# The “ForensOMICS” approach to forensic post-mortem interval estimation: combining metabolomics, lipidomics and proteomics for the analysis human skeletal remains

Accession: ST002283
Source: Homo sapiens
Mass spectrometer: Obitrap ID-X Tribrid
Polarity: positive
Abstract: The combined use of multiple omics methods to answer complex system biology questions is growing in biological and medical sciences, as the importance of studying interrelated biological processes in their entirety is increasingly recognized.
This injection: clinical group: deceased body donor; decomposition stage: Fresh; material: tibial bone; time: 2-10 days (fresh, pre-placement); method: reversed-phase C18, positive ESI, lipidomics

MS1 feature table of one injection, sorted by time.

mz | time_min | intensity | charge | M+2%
753.4728 | 0.12 | 9.1e5 | - | -
709.9483 | 0.12 | 7.9e5 | - | -
858.1019 | 0.18 | 2.7e6 | - | -
923.6391 | 0.18 | 1.1e6 | - | -
887.6104 | 0.18 | 8.6e5 | - | -
945.6525 | 0.18 | 7.8e5 | - | -
695.5116 | 0.18 | 6.9e5 | - | -
819.5116 | 0.18 | 6.6e5 | - | -
815.0789 | 0.19 | 7.3e5 | - | -
624.9580 | 0.19 | 6.8e5 | - | -
629.4707 | 0.24 | 8.8e5 | - | -
666.1325 | 0.43 | 8.2e5 | - | -
775.4861 | 0.43 | 6.6e5 | 1 | -
879.6130 | 0.47 | 1.8e6 | - | -
1124.8255 | 0.47 | 1.2e6 | 1 | -
1081.8025 | 0.47 | 9.6e5 | - | -
1169.8547 | 0.47 | 9.2e5 | - | -
717.5236 | 0.47 | 7.1e5 | - | -
629.4708 | 0.47 | 6.9e5 | 2 | -
1168.8514 | 0.52 | 1.5e6 | - | -
1009.7449 | 0.52 | 7.8e5 | - | -
946.1547 | 0.52 | 7.6e5 | - | -
924.6428 | 0.52 | 7.1e5 | - | -
651.4859 | 0.52 | 6.6e5 | - | -
946.1548 | 0.84 | 7.7e5 | - | -
1036.7727 | 0.86 | 1.8e6 | - | -
1168.8510 | 0.86 | 1.3e6 | 1 | -
924.1411 | 0.86 | 1.1e6 | 2 | -
837.0912 | 0.86 | 8.1e5 | - | -
1140.8197 | 0.86 | 8.1e5 | - | -
422.3855 | 0.89 | 9.6e5 | - | -
378.3593 | 0.89 | 9.4e5 | - | -
629.4704 | 0.89 | 8.1e5 | 1 | -
466.4115 | 0.89 | 8.0e5 | - | -
628.5003 | 0.89 | 7.0e5 | - | -
674.0000 | 0.89 | 6.5e5 | - | -
860.6677 | 1.07 | 1.6e6 | 1 | 14
948.7205 | 1.07 | 1.6e6 | 1 | 22
992.7468 | 1.07 | 1.5e6 | - | -
901.6264 | 1.07 | 1.4e6 | 1 | -
1124.8249 | 1.07 | 1.3e6 | 1 | -
1008.7417 | 1.07 | 1.1e6 | - | -
772.6157 | 1.07 | 1.1e6 | 1 | -
800.5617 | 1.07 | 1.0e6 | - | -
728.5896 | 1.07 | 9.0e5 | - | -
1037.7763 | 1.07 | 8.7e5 | - | -
1096.7940 | 1.07 | 8.5e5 | 1 | -
946.1539 | 1.07 | 8.4e5 | - | -
815.0787 | 1.07 | 8.3e5 | - | -
1081.8022 | 1.07 | 8.2e5 | - | -
673.4972 | 1.07 | 7.9e5 | - | -
622.4412 | 1.07 | 7.5e5 | - | -
844.5877 | 1.07 | 7.4e5 | - | -
523.3368 | 1.07 | 7.4e5 | - | -
646.9717 | 1.07 | 6.9e5 | - | -
700.5579 | 1.07 | 6.9e5 | - | -
665.7980 | 1.07 | 6.7e5 | - | -
776.5742 | 1.07 | 6.7e5 | - | -
513.8438 | 1.12 | 7.9e5 | - | -
513.8441 | 1.18 | 8.3e5 | - | -
821.5716 | 1.23 | 2.1e6 | 2 | -
621.7716 | 1.23 | 1.3e6 | - | -
923.6396 | 1.23 | 1.2e6 | - | -
880.6168 | 1.23 | 1.2e6 | - | -
636.4473 | 1.23 | 1.1e6 | - | -
643.4075 | 1.23 | 1.0e6 | 2 | -
753.4731 | 1.23 | 1.0e6 | 1 | -
549.0634 | 1.23 | 9.7e5 | - | -
684.5631 | 1.23 | 9.0e5 | - | -
861.6712 | 1.23 | 8.3e5 | - | -
815.0790 | 1.23 | 8.0e5 | - | -
713.0110 | 1.23 | 8.0e5 | - | -
668.9850 | 1.23 | 8.0e5 | - | -
902.6295 | 1.23 | 7.8e5 | - | -
607.7651 | 1.23 | 7.5e5 | - | -
408.3699 | 1.23 | 7.2e5 | 1 | -
687.9356 | 1.23 | 7.0e5 | - | -
779.0503 | 1.23 | 7.0e5 | - | -
628.5005 | 1.23 | 7.0e5 | - | -
761.5500 | 1.23 | 6.8e5 | - | -
841.5246 | 1.23 | 6.8e5 | - | -
805.5753 | 1.23 | 6.6e5 | 2 | -
777.5454 | 1.29 | 4.2e6 | - | -
857.6000 | 1.29 | 3.1e6 | 2 | -
702.5378 | 1.29 | 2.6e6 | - | -
800.0603 | 1.29 | 2.6e6 | 2 | -
836.5899 | 1.29 | 2.5e6 | 1 | -
904.6939 | 1.29 | 2.1e6 | - | -
843.5842 | 1.29 | 2.0e6 | 2 | -
879.6130 | 1.29 | 2.0e6 | 2 | -
901.6259 | 1.29 | 1.9e6 | 2 | -
705.0132 | 1.29 | 1.9e6 | - | -
816.6418 | 1.29 | 1.8e6 | - | -
832.6363 | 1.29 | 1.4e6 | - | -
665.4206 | 1.29 | 1.4e6 | - | -
822.5743 | 1.29 | 1.3e6 | - | -
924.1413 | 1.29 | 1.3e6 | 2 | -
793.0657 | 1.29 | 1.3e6 | - | -
731.4597 | 1.29 | 1.3e6 | 2 | -
865.5973 | 1.29 | 1.2e6 | 2 | -
